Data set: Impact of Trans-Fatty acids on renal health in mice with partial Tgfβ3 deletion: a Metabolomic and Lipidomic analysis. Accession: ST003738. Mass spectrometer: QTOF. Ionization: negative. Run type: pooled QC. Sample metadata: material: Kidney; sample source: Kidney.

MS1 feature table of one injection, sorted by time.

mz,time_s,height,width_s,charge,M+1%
353.856,1742,1.1e3,208,-,-
489.827,1743,1.1e3,106,-,-
137.899,1744,1.7e3,506,-,-
248.886,1744,9.8e2,25,-,-
225.915,1744,9.5e2,14,-,-
276.900,1744,9.3e2,13,-,-
219.951,1745,1.5e3,16,-,-
152.896,1745,1.3e3,25,-,-
151.895,1746,1.1e3,9,-,-
494.873,1746,1.0e3,5,-,-
608.806,1746,9.2e2,27,-,-
476.830,1747,1.2e3,110,-,-
152.978,1748,1.2e3,15,-,-
325.904,1748,9.3e2,18,-,-
878.087,1749,1.0e3,286,-,-
305.866,1749,1.0e3,5,-,-
291.885,1750,9.8e2,45,-,-
207.920,1751,1.6e3,356,-,-
880.084,1751,9.5e2,40,-,-
308.859,1752,1.3e3,146,-,-
229.917,1752,1.0e3,17,-,-
254.936,1753,2.5e3,296,-,-
172.867,1753,1.8e3,332,-,-
330.896,1753,1.1e3,45,-,-
180.912,1754,1.7e3,12,-,-
310.963,1754,1.4e3,331,-,-
184.920,1754,9.6e2,22,-,-
323.900,1755,9.2e2,19,-,-
303.882,1756,1.1e3,34,-,-
148.953,1756,1.1e3,27,-,-
309.859,1756,9.5e2,58,-,-
248.937,1756,9.3e2,27,-,-
281.952,1756,9.2e2,8,-,-
336.867,1757,1.5e3,19,-,-
174.908,1758,1.0e3,47,-,-
201.892,1759,9.7e2,43,-,-
670.029,1759,9.3e2,33,-,-
170.910,1759,9.1e2,18,-,-
460.000,1761,1.1e3,40,-,-
308.907,1761,1.1e3,93,-,-
305.861,1762,1.4e3,18,-,-
144.923,1762,1.1e3,91,-,-
856.948,1762,1.0e3,96,-,-
278.909,1763,1.0e3,60,-,-
191.930,1764,1.5e3,44,-,-
398.881,1764,1.1e3,19,-,-
143.938,1765,1.5e3,53,-,-
468.833,1765,1.1e3,57,-,-
233.930,1766,1.0e3,6,-,-
647.793,1767,9.2e2,27,-,-
116.986,1768,1.4e3,106,-,-
229.917,1768,1.0e3,16,-,-
276.899,1768,9.7e2,33,-,-
310.861,1768,9.5e2,9,-,-
624.801,1768,9.3e2,132,-,-
148.954,1770,1.1e3,8,-,-
952.105,1770,1.0e3,137,-,-
160.976,1771,2.0e3,10,-,-
888.939,1772,1.5e3,366,-,-
336.878,1772,1.2e3,10,-,-
351.906,1772,9.6e2,20,-,-
152.899,1773,1.3e3,38,-,-
354.980,1773,1.2e3,76,-,-
97.946,1773,1.1e3,55,-,-
233.940,1773,1.0e3,21,-,-
336.865,1774,1.3e3,7,-,-
268.983,1774,1.0e3,17,-,-
384.863,1775,1.2e3,235,-,-
624.961,1776,9.6e2,27,-,-
215.866,1777,1.2e3,207,-,-
180.900,1778,2.9e3,17,-,-
329.958,1778,9.5e2,18,-,-
656.031,1778,9.3e2,17,-,-
375.951,1780,3.0e3,192,-,-
296.990,1780,1.0e3,21,-,-
170.871,1782,1.6e3,410,-,-
372.900,1782,1.5e3,472,-,-
336.877,1782,1.2e3,5,-,-
148.949,1782,1.1e3,9,-,-
246.935,1782,9.4e2,10,-,-
355.028,1783,3.0e3,194,1,36
233.945,1783,1.2e3,44,-,-
255.938,1783,1.1e3,28,-,-
248.886,1783,9.6e2,33,-,-
269.131,1784,1.0e3,37,-,-
295.991,1784,9.2e2,13,-,-
305.866,1786,1.1e3,11,-,-
118.897,1786,1.0e3,9,-,-
606.038,1787,1.7e3,303,-,-
151.895,1787,9.5e2,22,-,-
806.969,1787,9.3e2,47,-,-
957.967,1788,1.6e3,898,-,-
411.880,1788,9.5e2,87,-,-
892.944,1788,9.2e2,27,-,-
154.991,1789,1.3e3,31,-,-
291.881,1789,1.0e3,6,-,-
376.951,1789,9.3e2,7,-,-
276.895,1790,9.2e2,12,-,-
353.855,1791,1.2e3,21,-,-
624.962,1792,9.2e2,68,-,-
660.821,1793,1.2e3,612,-,-
336.866,1794,1.7e3,28,-,-
191.930,1794,1.5e3,13,-,-
255.010,1795,1.8e3,262,-,-
336.859,1795,1.6e3,23,-,-
295.989,1795,1.2e3,40,-,-
276.902,1795,9.3e2,10,-,-
119.931,1796,9.9e2,23,-,-
376.947,1796,9.4e2,36,-,-
178.952,1797,1.3e3,27,-,-
350.860,1797,1.2e3,260,-,-
229.917,1797,9.9e2,20,-,-
354.978,1798,1.2e3,5,-,-
573.790,1798,1.0e3,168,-,-
188.942,1799,1.7e3,17,-,-
488.830,1799,1.7e3,714,-,-
57.951,1800,2.7e3,688,-,-
437.815,1800,1.6e3,227,-,-
267.934,1800,1.0e3,37,-,-
160.842,1801,2.3e3,474,-,-
275.905,1801,1.6e3,266,-,-
1038.927,1801,1.0e3,221,-,-
181.926,1801,9.7e2,23,-,-
906.944,1801,9.5e2,23,-,-
468.831,1802,1.1e3,44,-,-
523.988,1802,9.5e2,45,-,-
233.930,1803,1.3e3,24,-,-
305.916,1803,9.5e2,16,-,-
532.019,1804,2.6e3,286,-,-
260.916,1804,1.3e3,132,-,-
84.939,1804,1.0e3,7,-,-
474.979,1804,9.2e2,18,-,-
353.859,1804,9.2e2,15,-,-
180.901,1805,3.3e3,157,-,-
290.935,1805,1.0e3,83,-,-
404.976,1805,9.4e2,153,-,-
421.841,1806,1.3e3,127,-,-
296.990,1806,1.0e3,58,-,-
367.904,1807,9.9e2,39,-,-
143.937,1809,1.6e3,17,-,-
131.968,1809,1.0e3,29,-,-
248.887,1810,1.1e3,7,-,-
268.982,1810,1.0e3,34,-,-
208.983,1810,9.8e2,109,-,-
229.916,1811,1.0e3,15,-,-
354.980,1812,1.1e3,22,-,-
233.941,1812,9.9e2,10,-,-
344.863,1812,9.4e2,23,-,-
336.859,1813,1.6e3,11,-,-
336.877,1813,1.3e3,11,-,-
323.900,1813,9.1e2,29,-,-
188.933,1814,1.6e3,11,-,-
219.951,1814,1.4e3,40,-,-
370.002,1815,1.8e3,185,-,-
340.857,1815,1.3e3,5,-,-
730.050,1816,1.1e3,155,-,-
539.896,1816,1.1e3,178,-,-
576.861,1817,1.0e3,66,-,-
656.030,1817,9.3e2,40,-,-
398.884,1818,1.1e3,51,-,-
250.982,1818,9.9e2,15,-,-
124.934,1818,9.6e2,41,-,-
608.807,1818,9.5e2,89,-,-
99.945,1819,2.1e3,718,-,-
305.860,1819,1.1e3,20,-,-
460.986,1820,9.4e2,30,-,-
306.913,1821,1.4e3,253,-,-
336.869,1821,1.4e3,8,-,-
92.903,1821,1.2e3,85,-,-
188.946,1822,1.6e3,11,-,-
270.975,1822,1.1e3,17,-,-
412.996,1822,9.6e2,8,-,-
880.084,1822,9.4e2,152,-,-
200.986,1823,1.0e3,56,-,-
443.830,1824,2.4e3,714,-,-
1047.936,1824,1.3e3,863,-,-
236.947,1824,9.5e2,70,-,-
151.893,1824,9.5e2,36,-,-
294.993,1825,2.9e3,303,-,-
366.905,1825,1.6e3,468,-,-
178.951,1825,1.3e3,18,-,-
148.952,1825,1.2e3,53,-,-
291.885,1825,9.9e2,26,-,-
576.973,1827,9.1e2,18,-,-
270.977,1828,9.5e2,10,-,-
378.981,1828,9.3e2,16,-,-
459.002,1829,1.5e3,296,-,-
416.847,1829,1.0e3,101,-,-
340.985,1829,9.7e2,43,-,-
294.953,1830,2.3e3,583,-,-
351.907,1830,1.2e3,88,-,-
174.997,1830,9.3e2,8,-,-
160.976,1831,1.8e3,9,-,-
301.932,1831,1.2e3,236,-,-
607.039,1831,1.0e3,257,-,-
618.785,1831,9.1e2,41,-,-
375.843,1832,2.1e3,692,-,-
336.860,1832,1.7e3,17,-,-
521.991,1832,1.5e3,189,-,-
339.876,1832,1.3e3,24,-,-
92.902,1833,1.2e3,13,-,-
336.877,1833,1.1e3,8,-,-
291.884,1834,1.1e3,56,-,-
340.856,1834,1.0e3,23,-,-
104.955,1834,9.4e2,8,-,-
806.065,1835,1.1e3,191,-,-
319.890,1836,1.2e3,178,-,-
534.019,1836,9.7e2,8,-,-
374.955,1837,2.0e3,240,-,-
91.022,1837,1.2e3,167,-,-
270.976,1837,1.0e3,108,-,-
295.991,1838,1.0e3,54,-,-
458.001,1839,3.6e3,292,-,-
297.901,1839,1.5e3,235,-,-
418.847,1839,1.0e3,89,-,-
233.945,1840,1.3e3,61,-,-
191.931,1841,1.4e3,29,-,-
166.924,1841,1.2e3,113,-,-
267.934,1841,9.9e2,10,-,-
342.848,1841,9.4e2,22,-,-
123.878,1842,1.4e3,254,-,-
468.832,1842,1.2e3,107,-,-
118.980,1843,1.6e3,398,-,-
336.866,1843,1.6e3,9,-,-
262.911,1843,1.1e3,221,-,-
1049.934,1843,1.0e3,322,-,-
229.917,1844,1.0e3,21,-,-
340.203,1844,9.6e2,35,-,-
376.950,1845,1.1e3,33,-,-
460.000,1845,1.0e3,80,-,-
178.953,1846,1.3e3,14,-,-
449.970,1846,1.2e3,184,-,-
451.970,1846,9.6e2,9,-,-
482.814,1847,1.2e3,435,-,-
225.915,1847,1.0e3,20,-,-
321.895,1847,9.2e2,70,-,-
556.814,1848,1.1e3,70,-,-
385.981,1849,2.3e3,298,-,-
596.007,1849,1.3e3,252,-,-
340.860,1849,9.5e2,10,-,-
97.946,1850,1.1e3,30,-,-
188.946,1852,1.8e3,44,-,-
144.923,1852,1.2e3,96,-,-
500.976,1852,1.1e3,275,-,-
250.144,1852,1.0e3,6,-,-
336.866,1853,1.6e3,10,-,-
140.995,1853,9.9e2,24,-,-
447.973,1854,2.1e3,194,1,43
299.934,1855,2.3e3,294,-,-
328.956,1856,2.5e3,278,-,-
321.894,1856,1.0e3,40,-,-
191.931,1857,1.6e3,29,-,-
533.020,1857,1.4e3,185,-,-
474.841,1857,1.2e3,445,-,-
329.959,1857,9.8e2,23,-,-
336.877,1858,1.3e3,12,-,-
248.937,1858,9.2e2,37,-,-
734.825,1858,9.1e2,5,-,-
338.985,1859,3.7e3,301,-,-
174.908,1859,1.0e3,39,-,-
378.981,1859,9.9e2,24,-,-
476.832,1859,9.3e2,4,-,-
350.861,1860,1.1e3,37,-,-
412.993,1860,9.4e2,28,-,-
339.878,1860,9.2e2,21,-,-
680.057,1861,1.3e3,315,-,-
188.934,1862,1.7e3,10,-,-
938.936,1862,1.3e3,382,-,-
676.793,1862,1.1e3,55,-,-
256.894,1863,9.4e2,24,-,-
123.005,1865,1.6e3,305,-,-
152.899,1865,1.3e3,77,-,-
879.088,1865,1.0e3,12,-,-
174.878,1866,2.6e3,368,-,-
804.068,1866,1.1e3,279,-,-
336.864,1868,1.9e3,11,-,-
152.979,1868,1.2e3,132,-,-
229.917,1869,1.0e3,64,-,-
474.979,1869,9.7e2,9,-,-
814.098,1870,9.4e2,103,-,-
324.889,1871,1.6e3,151,-,-
306.910,1872,1.1e3,8,-,-
303.862,1872,1.1e3,37,-,-
211.918,1873,2.1e3,372,-,-
250.982,1873,1.2e3,11,-,-
233.931,1873,1.1e3,6,-,-
876.952,1873,1.0e3,64,-,-
173.871,1874,3.7e3,688,-,-
367.903,1874,9.6e2,39,-,-
256.934,1875,1.1e3,56,-,-
539.896,1875,9.2e2,37,-,-
173.909,1875,9.2e2,7,-,-
200.987,1876,1.1e3,20,-,-
303.882,1876,9.2e2,59,-,-
94.918,1877,2.0e3,450,-,-
290.935,1877,1.1e3,48,-,-
384.863,1877,1.0e3,90,-,-
305.862,1878,1.4e3,25,-,-
311.960,1878,9.8e2,7,-,-
178.951,1879,1.7e3,81,-,-
148.953,1879,1.5e3,76,-,-
638.959,1880,9.8e2,70,-,-
608.808,1880,9.6e2,23,-,-
378.981,1881,9.9e2,22,-,-
118.943,1882,1.4e3,469,-,-
148.950,1882,9.4e2,12,-,-
336.866,1883,1.8e3,11,-,-
116.986,1883,1.7e3,81,-,-
233.945,1883,1.3e3,62,-,-
151.894,1884,1.2e3,36,-,-
392.883,1884,9.8e2,52,-,-
268.983,1885,1.0e3,35,-,-
225.915,1885,9.8e2,53,-,-
119.932,1886,1.1e3,119,-,-
250.982,1886,9.7e2,36,-,-
269.130,1886,9.4e2,68,-,-
92.902,1887,1.1e3,71,-,-
108.989,1887,9.9e2,18,-,-
353.857,1888,1.3e3,115,-,-
124.934,1888,9.4e2,61,-,-
173.909,1888,9.2e2,6,-,-
219.966,1889,1.5e3,281,-,-
188.933,1890,1.5e3,14,-,-
150.961,1890,1.2e3,75,-,-
117.936,1890,1.0e3,70,-,-
340.860,1890,9.6e2,7,-,-
188.947,1891,2.0e3,37,-,-
265.971,1891,1.5e3,270,-,-
489.828,1891,1.2e3,140,-,-
330.897,1891,1.2e3,121,-,-
573.791,1891,9.7e2,64,-,-
308.860,1892,1.2e3,68,-,-
730.050,1892,1.0e3,21,-,-
164.928,1893,3.0e3,680,-,-
263.867,1893,2.2e3,255,-,-
191.931,1893,1.7e3,20,-,-
473.283,1893,9.2e2,27,-,-
188.942,1895,1.6e3,9,-,-
365.889,1895,1.4e3,99,-,-
378.980,1896,9.2e2,22,-,-
305.916,1896,9.2e2,18,-,-
180.914,1898,1.7e3,15,-,-
152.899,1898,1.2e3,18,-,-
340.985,1898,1.1e3,53,-,-
988.931,1899,1.1e3,346,-,-
291.883,1899,1.0e3,15,-,-
276.900,1899,9.7e2,63,-,-
406.861,1900,2.4e3,699,-,-
505.803,1900,1.2e3,273,-,-
295.989,1900,1.1e3,41,-,-
184.920,1901,1.0e3,32,-,-
97.946,1901,1.0e3,31,-,-
556.814,1901,9.5e2,61,-,-
670.028,1901,9.5e2,141,-,-
329.029,1902,1.9e3,193,-,-
336.860,1902,1.6e3,42,-,-
336.877,1902,1.6e3,21,-,-
545.969,1903,1.1e3,37,-,-
296.990,1903,1.0e3,78,-,-
268.982,1903,9.6e2,11,-,-
257.919,1903,9.2e2,31,-,-
330.894,1904,1.2e3,6,-,-
143.937,1905,1.6e3,40,-,-
607.039,1905,1.1e3,26,-,-
278.909,1905,1.0e3,23,-,-
321.894,1906,1.2e3,14,-,-
340.985,1906,1.0e3,14,-,-
489.827,1906,9.2e2,31,-,-
188.933,1907,1.5e3,17,-,-
248.886,1909,9.9e2,7,-,-
295.988,1909,9.6e2,12,-,-
350.860,1910,1.2e3,45,-,-
140.995,1910,1.0e3,105,-,-
306.915,1912,9.5e2,30,-,-
411.881,1918,9.5e2,20,-,-
219.950,1920,1.2e3,9,-,-
91.022,1922,1.2e3,63,-,-
191.946,1923,1.5e3,10,-,-
650.865,1925,1.1e3,103,-,-
233.931,1926,1.2e3,27,-,-
507.875,1926,1.1e3,45,-,-
324.891,1926,1.0e3,16,-,-
235.999,1927,1.8e3,676,-,-
250.145,1927,1.3e3,48,-,-
588.896,1928,2.8e3,34,-,-
575.861,1928,9.8e2,30,-,-
656.883,1929,2.1e3,33,-,-
439.888,1929,1.5e3,50,-,-
188.941,1930,1.8e3,23,-,-
371.901,1930,1.6e3,330,-,-
724.870,1930,1.5e3,36,-,-
643.849,1930,1.1e3,41,-,-
303.883,1930,1.1e3,69,-,-
712.836,1930,9.2e2,51,-,-
520.909,1931,2.9e3,35,-,-
462.879,1931,2.5e3,59,-,-
425.909,1931,1.0e3,26,-,-
384.935,1932,3.7e3,42,-,-
666.839,1932,2.1e3,40,-,-
582.879,1932,1.4e3,100,-,-
